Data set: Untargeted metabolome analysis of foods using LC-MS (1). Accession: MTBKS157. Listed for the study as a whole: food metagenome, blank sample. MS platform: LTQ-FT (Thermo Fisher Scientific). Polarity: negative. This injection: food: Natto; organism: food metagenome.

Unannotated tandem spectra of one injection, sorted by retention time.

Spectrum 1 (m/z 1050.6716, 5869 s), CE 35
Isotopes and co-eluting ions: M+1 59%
339.317,25  452.368,95  692.589,21  708.638,148  776.516,58  794.531,90  795.554,22  875.648,21  1014.644,84  1032.574,999

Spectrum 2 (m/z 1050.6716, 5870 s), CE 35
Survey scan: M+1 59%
452.388,142  708.566,146  709.679,89  776.544,58  794.512,114  795.510,55  1014.610,83  1015.735,95  1032.654,999  1033.630,818

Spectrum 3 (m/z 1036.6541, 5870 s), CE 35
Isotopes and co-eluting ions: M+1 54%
339.215,54  468.471,28  681.574,22  694.619,124  792.547,47  948.737,34  1000.519,214  1017.875,151  1018.638,999

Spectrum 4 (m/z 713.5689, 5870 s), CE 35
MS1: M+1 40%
281.318,104  312.302,173  356.413,999  428.188,50  449.458,113  455.258,70  459.517,54  659.666,57  669.266,99  695.552,137

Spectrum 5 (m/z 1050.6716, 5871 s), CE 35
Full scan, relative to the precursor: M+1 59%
452.343,112  453.413,55  696.571,46  709.623,88  710.571,46  795.514,69  1015.618,75  1016.669,66  1033.610,999  1034.654,764

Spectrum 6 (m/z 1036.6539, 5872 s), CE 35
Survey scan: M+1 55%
339.307,60  552.416,23  694.625,93  792.477,28  948.677,31  974.725,33  1000.608,150  1018.516,999

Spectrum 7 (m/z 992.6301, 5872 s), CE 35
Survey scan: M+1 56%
339.322,51  452.377,59  650.562,135  651.516,51  664.548,105  665.527,49  956.614,114  957.734,67  974.602,999  975.675,445

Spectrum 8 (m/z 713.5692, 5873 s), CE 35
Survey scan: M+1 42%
281.065,265  283.040,312  293.152,135  356.407,999  357.243,220  412.401,143  431.320,160  667.116,178  669.688,164  679.665,140

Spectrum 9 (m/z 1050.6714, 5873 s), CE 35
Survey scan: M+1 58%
452.395,117  453.387,68  708.558,49  709.625,106  710.661,51  795.548,63  1015.681,103  1016.704,84  1033.624,999  1034.655,738

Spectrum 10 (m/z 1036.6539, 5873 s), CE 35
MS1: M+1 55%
339.259,55  468.370,29  694.574,126  695.542,66  792.465,29  948.646,44  1000.679,142  1001.615,129  1018.627,999  1019.605,780

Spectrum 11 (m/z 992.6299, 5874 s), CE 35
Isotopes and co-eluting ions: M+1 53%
452.359,53  650.572,126  664.536,103  762.529,29  780.577,34  817.560,26  956.622,116  974.571,999

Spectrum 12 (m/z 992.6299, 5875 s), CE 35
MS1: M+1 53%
339.277,62  452.405,64  650.532,147  651.578,69  664.545,106  665.555,54  956.633,120  957.663,55  974.633,999  975.673,492

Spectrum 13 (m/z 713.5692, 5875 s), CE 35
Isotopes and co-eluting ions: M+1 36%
293.261,164  312.310,219  315.191,134  356.390,999  459.879,294  551.131,100  555.607,291  571.379,171  640.933,106  695.389,197

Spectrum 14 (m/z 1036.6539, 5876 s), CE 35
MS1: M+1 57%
339.343,63  552.379,26  694.569,146  695.516,62  792.494,27  793.454,30  1000.655,154  1001.602,135  1018.622,999  1019.646,716

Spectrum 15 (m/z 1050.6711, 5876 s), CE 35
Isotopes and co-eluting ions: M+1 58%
339.253,48  452.398,107  453.399,55  709.560,98  710.537,60  795.705,62  1015.619,94  1016.643,75  1033.649,999  1034.635,819

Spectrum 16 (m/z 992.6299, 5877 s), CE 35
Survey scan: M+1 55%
339.345,42  452.456,58  650.560,129  651.420,20  664.514,112  762.521,28  780.552,29  817.603,28  956.682,133  974.576,999

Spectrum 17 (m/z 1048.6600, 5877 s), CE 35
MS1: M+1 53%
452.454,78  470.377,49  706.619,76  776.576,118  794.499,999  804.497,41  808.440,35  812.447,521  1012.705,50  1030.591,899

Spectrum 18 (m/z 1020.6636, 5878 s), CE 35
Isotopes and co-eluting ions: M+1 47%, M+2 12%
452.406,26  677.540,27  678.644,109  776.502,26  780.566,89  798.484,61  983.589,26  984.736,59  1001.592,160  1002.628,999

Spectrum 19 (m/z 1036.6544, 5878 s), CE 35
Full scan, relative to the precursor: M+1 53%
339.323,51  677.532,34  694.511,185  695.560,75  778.538,32  948.684,29  1000.674,146  1001.571,117  1018.596,999  1019.618,942

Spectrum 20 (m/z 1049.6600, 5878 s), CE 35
452.369,94  706.566,72  776.466,99  777.479,72  794.519,999  795.537,707  812.544,580  813.640,381  1030.620,724  1031.630,817

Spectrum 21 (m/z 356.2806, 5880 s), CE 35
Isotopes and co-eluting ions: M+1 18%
268.302,95  294.269,76  312.281,999

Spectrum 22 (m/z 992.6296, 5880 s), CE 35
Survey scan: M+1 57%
339.216,43  452.460,33  650.544,141  664.503,72  762.485,27  817.664,25  956.574,127  974.590,999

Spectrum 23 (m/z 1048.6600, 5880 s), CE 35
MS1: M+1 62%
452.337,68  470.420,39  683.624,20  706.596,63  776.480,97  794.524,999  804.471,30  812.495,502  1012.626,47  1030.603,903

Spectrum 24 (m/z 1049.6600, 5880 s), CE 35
452.425,78  706.502,55  776.552,112  777.568,47  794.532,999  795.521,510  812.543,579  813.619,253  1030.623,764  1031.629,587

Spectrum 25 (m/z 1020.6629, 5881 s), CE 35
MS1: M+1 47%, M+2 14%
339.310,40  452.470,35  677.593,36  678.562,126  776.510,37  780.543,107  798.540,54  984.642,92  1001.760,334  1002.644,999

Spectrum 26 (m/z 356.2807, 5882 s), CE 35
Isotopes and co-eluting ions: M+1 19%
268.353,97  294.379,81  312.273,999  326.375,50

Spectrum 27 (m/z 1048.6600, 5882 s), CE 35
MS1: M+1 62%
452.455,66  470.332,49  706.607,51  776.486,97  794.498,999  804.459,30  811.998,26  812.637,519  1012.563,51  1030.631,881

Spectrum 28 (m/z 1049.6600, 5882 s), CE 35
452.416,77  706.624,55  776.534,102  777.599,48  794.561,999  795.526,420  812.533,547  813.479,200  1030.602,782  1031.604,478

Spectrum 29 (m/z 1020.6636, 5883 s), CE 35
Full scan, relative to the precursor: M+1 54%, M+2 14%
452.420,30  677.549,33  678.554,123  776.500,39  780.493,83  798.583,41  983.614,31  984.603,82  1001.751,301  1002.647,999

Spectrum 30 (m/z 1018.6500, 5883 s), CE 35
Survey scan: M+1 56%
339.235,52  452.378,44  665.481,25  676.584,153  776.471,38  843.603,31  982.568,147  1000.553,999
